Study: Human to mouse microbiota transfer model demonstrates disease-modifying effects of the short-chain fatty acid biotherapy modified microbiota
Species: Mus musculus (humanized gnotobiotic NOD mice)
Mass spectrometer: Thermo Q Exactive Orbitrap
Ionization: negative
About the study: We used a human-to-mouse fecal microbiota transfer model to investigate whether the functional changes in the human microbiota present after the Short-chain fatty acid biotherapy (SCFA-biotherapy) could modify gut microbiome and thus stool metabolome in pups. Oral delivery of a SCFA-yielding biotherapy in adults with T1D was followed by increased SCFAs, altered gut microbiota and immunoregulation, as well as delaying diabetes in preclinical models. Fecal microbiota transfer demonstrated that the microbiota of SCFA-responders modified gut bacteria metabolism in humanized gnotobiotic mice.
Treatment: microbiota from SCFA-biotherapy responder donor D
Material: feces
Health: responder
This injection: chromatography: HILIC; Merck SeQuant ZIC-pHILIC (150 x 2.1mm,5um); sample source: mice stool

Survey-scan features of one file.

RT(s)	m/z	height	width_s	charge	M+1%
216	213.1857	2.4e7	15	1	13
216	382.1690	6.3e6	12	-	-
216	320.2281	5.3e6	36	-	-
216	247.1351	4.4e6	24	-	-
216	563.2671	3.5e6	21	-	-
216	272.2313	3.0e6	20	-	-
217	199.1701	1.5e7	12	-	-
217	484.3166	5.5e6	58	-	-
217	289.6297	4.9e6	50	-	-
217	488.2755	3.8e6	18	-	-
218	261.1782	3.7e6	14	-	-
219	394.1689	3.2e7	17	1	23
219	271.2278	1.2e7	21	-	-
219	226.1120	6.3e6	16	-	-
219	569.3120	4.0e6	18	-	-
220	267.1330	7.7e6	22	-	-
220	255.1327	4.8e6	21	-	-
220	507.3130	3.7e6	31	-	-
220	311.1862	2.8e6	14	-	-
221	313.2382	5.1e7	16	1	21
221	380.1527	1.3e7	13	1	20
221	309.2068	5.1e6	41	-	-
221	309.2224	4.9e6	43	-	-
221	320.7298	3.4e6	18	-	-
222	185.1546	3.0e6	14	-	-
223	281.1303	3.8e7	20	2	33
223	323.1243	1.2e7	14	-	-
223	408.1483	4.8e6	21	-	-
223	494.2967	3.0e6	24	-	-
225	455.3180	4.0e6	48	-	-
225	279.1816	8.9e6	24	-	-
225	394.1319	8.0e6	14	1	35
226	171.1388	4.8e6	9	-	-
227	247.1622	4.8e6	12	-	-
227	323.6262	4.5e6	24	-	-
227	496.2679	4.4e6	25	-	-
227	524.2993	3.4e6	22	-	-
228	315.2540	2.1e7	19	1	22
228	531.2993	7.3e6	25	-	-
230	485.3266	3.8e7	59	1	38
231	279.2835	7.1e6	6	-	-
231	279.1736	5.5e6	7	-	-
232	157.1232	1.4e7	13	-	-
232	359.1893	3.8e6	24	-	-
234	482.2517	8.4e6	47	-	-
234	283.6394	4.6e6	18	-	-
234	495.3085	3.8e6	14	-	-
234	322.2434	3.1e6	36	-	-
235	412.1796	9.0e6	19	-	-
236	410.1637	4.1e6	25	-	-
237	179.0910	5.5e6	19	-	-
238	282.1381	2.1e8	51	2	33
238	565.2831	2.2e7	49	1	34
238	389.2697	2.8e6	14	-	-
239	580.3261	4.6e6	50	1	43
240	291.1372	4.7e6	33	-	-
243	155.1076	1.9e7	23	2	21
243	311.2225	1.7e7	41	-	-
243	290.6373	1.4e7	54	-	-
243	287.2227	5.6e6	13	-	-
243	375.1837	5.2e6	51	-	-
243	275.1305	4.5e6	48	-	-
243	433.3318	4.5e6	39	-	-
244	457.3333	2.9e6	50	-	-
247	331.2481	7.2e6	16	-	-
247	471.3111	3.8e6	52	-	-
248	289.1278	1.3e7	71	-	-
248	453.2826	5.9e6	46	-	-
248	403.2699	5.3e6	19	1	33
251	571.2876	3.9e6	41	-	-
252	339.1558	9.3e6	38	-	-
256	281.2805	3.0e6	14	-	-
258	649.3448	8.0e6	37	-	-
258	353.2693	5.3e6	69	1	26
259	455.3523	3.3e7	68	-	-
259	438.2620	2.4e7	43	-	-
259	452.2778	2.1e7	48	-	-
259	474.3662	4.6e6	28	-	-
259	323.6262	3.2e6	5	-	-
260	257.0817	2.2e7	30	1	25
262	403.2478	3.5e6	33	-	-
263	295.1553	1.5e7	31	-	-
263	424.2464	7.4e6	36	-	-
263	313.1080	4.2e6	32	-	-
264	471.3470	1.8e7	60	-	-
264	456.3558	1.1e7	59	-	-
266	457.3677	1.4e7	59	1	38
266	591.3174	4.1e6	29	-	-
267	290.1357	3.9e7	56	-	-
267	297.1129	5.0e6	53	-	-
267	650.3479	3.4e6	37	-	-
268	439.2658	6.3e6	42	-	-
268	392.2884	3.2e6	29	-	-
270	499.3062	1.6e7	34	-	-
270	581.2786	4.7e6	52	-	-
270	589.3023	4.4e6	18	-	-
270	268.1406	3.4e6	15	-	-
270	410.2282	3.1e6	23	-	-
271	503.3370	1.2e7	40	-	-
271	472.3506	6.0e6	53	-	-
271	294.1477	4.9e6	24	-	-
271	373.2589	3.1e6	55	-	-
272	473.3624	1.4e7	39	-	-
273	295.6571	4.8e6	30	2	27
273	487.3419	2.0e7	41	-	-
273	393.2274	4.8e6	48	-	-
274	500.3098	5.8e6	33	-	-
274	261.1275	3.1e6	10	-	-
276	391.2860	1.2e7	28	-	-
276	488.3453	6.6e6	41	-	-
276	489.3565	6.5e6	27	-	-
276	182.0457	3.5e6	8	-	-
277	277.1563	5.1e6	33	-	-
278	229.1555	1.3e7	11	1	14
278	129.0556	7.2e6	11	-	-
278	263.1296	3.2e6	21	-	-
279	273.0767	1.3e7	7	-	-
279	519.3309	6.5e6	19	1	44
279	504.3403	3.9e6	35	-	-
280	375.2746	2.9e6	26	-	-
281	405.2643	4.1e7	19	1	27
281	367.2121	3.9e6	21	-	-
282	407.2798	3.5e8	10	1	28
282	343.2124	6.4e7	6	1	23
282	249.1495	6.1e7	24	2	36
282	329.2317	9.9e6	23	-	-
282	327.2169	8.9e6	13	1	23
282	164.1130	8.4e6	5	2	16
282	409.2225	7.9e6	23	-	-
282	187.0885	7.9e6	47	-	-
282	227.1290	6.0e6	8	-	-
282	341.1966	5.6e6	8	1	27
282	411.2379	5.4e6	15	1	26
282	330.2033	4.9e6	11	-	-
282	300.1925	4.0e6	7	-	-
282	211.1340	3.9e6	7	-	-
282	385.2231	3.8e6	7	-	-
282	491.2866	3.8e6	6	-	-
282	402.1952	3.5e6	5	-	-
282	214.6096	2.8e6	9	-	-
282	403.2017	2.8e6	6	-	-
282	283.1461	2.0e8	11	2	37
282	250.1576	4.5e7	6	2	31
282	257.1473	4.1e7	5	2	36
282	567.2994	3.1e7	8	1	30
282	196.0939	2.3e7	5	2	26
282	637.3084	2.3e7	6	1	37
282	501.3216	2.1e7	50	1	31
282	345.2284	1.9e7	7	1	22
282	210.1261	1.3e7	5	2	30
282	393.1951	1.2e7	6	1	26
282	235.1175	1.1e7	6	2	29
282	291.1442	1.1e7	6	2	33
282	423.2748	1.0e7	9	1	25
282	171.1026	9.8e6	5	-	-
282	359.2071	9.2e6	7	1	30
282	204.0914	8.6e6	5	2	25
282	195.0858	8.5e6	5	2	24
282	234.1094	8.4e6	5	2	22
282	194.0780	8.2e6	6	-	-
282	427.2337	7.7e6	6	1	37
282	515.3009	7.0e6	8	1	33
282	421.2592	6.3e6	7	1	37
282	409.1899	6.2e6	5	1	28
282	273.1707	5.9e6	6	-	-
282	150.0974	5.5e6	5	-	-
282	163.1052	4.8e6	5	-	-
282	186.0808	4.6e6	12	-	-
282	347.2441	4.0e6	5	-	-
282	301.2023	4.0e6	7	-	-
282	373.1681	4.0e6	11	-	-
282	383.2077	3.9e6	7	-	-
282	225.1133	3.9e6	8	-	-
282	264.1383	3.8e6	5	-	-
282	547.2771	3.6e6	6	-	-
282	276.1384	3.6e6	11	2	49
282	203.0836	3.5e6	9	-	-
282	233.6049	3.4e6	5	-	-
282	183.1025	3.4e6	6	-	-
282	387.2383	3.2e6	14	-	-
282	425.2183	2.9e6	12	-	-
283	305.1248	1.5e7	7	2	48
283	172.1106	1.4e7	5	2	22
283	242.1072	1.0e7	7	2	28
283	298.1328	6.9e6	6	2	27
283	273.1350	5.6e6	5	2	44
283	377.1968	5.5e6	12	-	-
283	391.1787	4.3e6	6	-	-
283	389.1640	4.2e6	7	1	33
294	259.1625	3.1e6	6	2	27
296	243.1712	2.2e7	6	1	12
296	815.5666	4.9e6	5	1	36
296	248.0924	3.8e6	10	1	20
296	425.2898	3.5e6	5	-	-
296	164.1130	2.8e6	4	-	-
297	407.2797	4.7e8	7	1	27
297	250.1574	3.8e7	6	2	32
297	196.0938	1.4e7	5	2	27
297	305.1247	1.1e7	8	2	33
297	377.1968	1.1e7	6	1	23
297	210.1260	7.6e6	6	2	24
297	261.1270	5.9e6	6	-	-
297	239.1288	5.6e6	8	-	-
297	211.1338	5.5e6	5	-	-
297	238.1078	4.2e6	9	-	-
297	195.0857	3.9e6	7	-	-
297	263.1406	3.7e6	6	-	-
297	314.2088	3.6e6	6	-	-
297	356.1827	3.6e6	12	-	-
297	349.1405	3.4e6	10	-	-
297	341.1174	3.3e6	5	-	-
297	425.2189	3.2e6	6	-	-
297	407.7809	2.9e6	5	-	-
297	364.1880	2.9e6	7	-	-
298	343.2124	7.6e7	5	1	23
298	345.2284	2.5e7	5	1	16
298	637.3085	2.3e7	6	1	34
298	229.1555	2.0e7	10	1	14
298	423.2748	1.8e7	8	1	28
298	359.2071	1.6e7	6	1	15
298	172.1106	1.5e7	5	2	29
298	242.1071	1.4e7	6	2	28
298	517.3166	1.4e7	10	1	36
298	171.1025	1.1e7	5	-	-
298	194.0782	1.1e7	5	2	21
298	330.2032	7.4e6	6	1	20
298	421.2595	7.3e6	5	1	29
298	427.2336	7.1e6	6	1	21
298	273.1708	7.0e6	5	-	-
298	203.1287	6.2e6	8	-	-
298	273.1349	6.0e6	5	2	31
298	300.1929	5.9e6	7	-	-
298	225.1136	5.6e6	7	-	-
298	232.1139	5.5e6	5	-	-
298	389.1639	5.3e6	5	1	32
298	341.1966	5.2e6	5	-	-
298	150.0973	4.7e6	5	-	-
298	357.2142	4.7e6	10	-	-
298	301.2020	4.1e6	5	-	-
298	357.1911	3.9e6	6	-	-
298	317.1970	3.9e6	8	-	-
298	403.2024	3.8e6	5	-	-
298	347.2448	3.7e6	5	-	-
298	393.2641	3.7e6	5	-	-
298	547.2764	3.4e6	5	-	-
298	253.1081	3.3e6	10	-	-
298	401.2172	3.2e6	6	-	-
298	383.2079	3.2e6	6	-	-
298	385.2231	3.1e6	8	-	-
298	255.1238	3.1e6	16	-	-
298	485.2200	3.0e6	10	-	-
298	465.2362	3.0e6	5	-	-
298	315.1807	2.9e6	6	-	-
298	540.2569	2.8e6	5	-	-
299	243.1148	5.6e7	12	2	25
299	258.1548	4.2e7	7	2	33
299	423.1766	3.8e6	11	-	-
299	271.1545	3.4e6	11	-	-
299	324.1571	3.3e6	6	-	-
299	393.1666	3.0e6	12	-	-
300	227.1288	8.8e6	76	-	-
300	319.0742	4.3e6	14	2	36
300	295.1300	4.2e6	14	-	-
301	361.2231	9.7e6	10	1	20
301	487.2365	1.5e7	21	-	-
301	316.1870	2.9e6	15	-	-
301	371.2180	2.8e6	5	-	-
304	488.2401	4.0e6	19	-	-
305	304.1336	3.2e6	20	-	-
306	215.1398	3.1e6	24	-	-
307	257.1386	4.3e6	19	-	-
309	293.1508	3.0e6	24	1	16
310	285.1706	2.5e7	24	1	22
310	129.0557	9.8e6	22	1	6
311	182.0458	7.3e6	15	1	11
324	287.1863	1.1e7	58	1	18
339	165.0555	3.1e6	73	-	-
342	323.0768	3.9e6	73	-	-
344	287.1501	3.4e6	53	1	32
345	264.0875	4.2e6	51	-	-
347	190.0542	3.0e6	62	1	13
349	101.0606	8.5e6	78	-	-
406	282.1382	8.6e6	37	-	-
414	282.6399	3.0e6	35	-	-
426	106.0409	5.9e6	4	-	-
449	323.1243	3.1e6	23	2	40
450	283.1460	5.2e7	10	2	36
450	567.2991	6.5e6	9	1	34
451	305.1245	8.2e7	5	2	33
451	343.2125	1.6e7	5	1	18
451	257.1481	9.4e6	5	-	-
451	298.1324	4.7e6	5	2	38
451	179.0347	4.3e6	10	-	-
451	377.1967	3.2e6	6	1	23
452	235.1177	5.2e6	5	-	-
454	273.0766	4.0e7	11	1	16
454	237.1243	2.9e6	11	-	-
455	451.3284	7.9e6	7	1	27
455	513.3290	6.9e6	9	1	40
455	487.3415	4.9e6	8	1	39
455	677.4953	3.2e6	7	-	-
456	225.1606	7.8e6	8	-	-
456	194.0780	5.0e6	8	-	-
456	351.0387	3.9e6	11	-	-
456	739.4971	3.3e6	9	1	58
457	232.0283	6.3e7	7	1	9
457	258.1549	5.8e7	8	1	8
457	315.1236	5.6e7	7	1	20
457	87.0450	4.7e7	3	-	-
457	253.0505	4.4e7	6	1	17
457	242.1070	2.2e7	8	-	-
457	319.0742	2.1e7	9	1	14
457	304.0688	1.3e7	8	2	28
457	288.0882	8.2e6	7	-	-
457	609.1453	3.8e6	34	-	-
457	325.1406	3.2e6	8	-	-
457	279.1354	3.0e6	7	-	-
458	269.0665	1.9e8	5	1	13
458	239.0560	3.4e7	5	1	13
458	329.1028	2.9e7	6	1	17
458	251.0560	2.4e7	5	1	11
458	438.2620	2.0e7	5	1	28
458	517.3163	1.4e7	8	1	41
458	452.2775	1.3e7	5	1	30
458	424.2462	7.5e6	5	-	-
458	221.0453	4.9e6	5	-	-
458	268.0826	4.5e6	6	-	-
458	565.2826	4.3e6	5	-	-
458	519.3297	4.3e6	5	-	-
458	391.2854	4.1e6	5	-	-
458	399.1914	3.7e6	5	-	-
458	261.0876	3.4e6	8	-	-
458	503.3365	3.3e6	14	-	-
458	327.2171	3.1e6	5	-	-
458	513.1753	2.9e6	9	-	-
458	303.0875	2.9e6	5	-	-
459	407.2797	2.5e8	4	1	26
459	125.0355	9.4e7	5	1	6
459	283.1460	7.3e7	5	2	35
459	101.0607	5.8e7	6	1	7
459	282.1383	5.6e7	5	2	29
459	241.0828	2.8e7	5	1	11
459	415.1870	2.5e7	5	1	23
459	423.2747	2.1e7	6	1	30
459	303.1233	2.1e7	6	-	-
459	343.2131	2.0e7	4	-	-
459	121.0406	1.9e7	5	-	-
459	405.2643	1.6e7	5	1	26
459	290.1362	1.5e7	5	2	43
459	249.1495	1.5e7	4	2	30
459	637.3083	1.4e7	5	1	45
459	501.3213	1.1e7	11	1	30
459	287.0771	1.1e7	9	-	-
459	567.2993	1.0e7	4	1	40
459	135.0450	9.8e6	5	-	-
459	293.1504	9.3e6	5	1	21
459	229.1555	8.3e6	5	-	-
459	115.0400	8.1e6	6	-	-
459	300.1925	7.9e6	4	-	-
459	131.0713	7.4e6	4	-	-
459	395.0978	7.0e6	6	1	18
459	215.1400	7.0e6	4	-	-
459	158.0821	6.8e6	5	-	-
459	345.2283	6.6e6	6	-	-
459	307.0710	6.5e6	8	-	-
459	304.1328	6.3e6	6	-	-
459	359.2072	6.2e6	6	-	-
459	294.0980	5.7e6	7	-	-
459	196.0937	5.6e6	10	-	-
459	302.1721	5.3e6	6	-	-
459	255.0179	5.1e6	5	-	-
459	235.1076	5.1e6	6	-	-
459	256.1188	5.1e6	8	-	-
459	178.0407	5.0e6	5	-	-
459	233.1036	4.8e6	5	-	-
459	252.0875	4.8e6	6	-	-
459	224.0928	4.7e6	5	-	-
459	310.0924	4.7e6	5	-	-
459	379.2486	4.6e6	7	-	-
459	291.1435	4.6e6	5	-	-
459	423.1764	4.5e6	5	-	-
459	377.1970	4.2e6	4	-	-
459	316.1873	4.1e6	5	-	-
459	393.2639	4.1e6	4	-	-
459	265.1197	4.1e6	7	-	-
459	330.2031	3.9e6	5	-	-
459	225.0770	3.9e6	7	-	-
459	324.1083	3.8e6	5	-	-
459	304.1158	3.8e6	5	2	61
459	375.1782	3.7e6	7	-	-
459	427.2327	3.7e6	5	-	-
459	281.1394	3.7e6	5	-	-
459	421.2591	3.6e6	6	-	-
459	154.0622	3.6e6	5	-	-
459	499.3064	3.6e6	5	-	-
459	342.2646	3.5e6	6	-	-
459	186.0768	3.5e6	8	-	-
459	621.2660	3.5e6	6	-	-
459	238.1082	3.4e6	5	-	-
459	295.1297	3.4e6	5	-	-
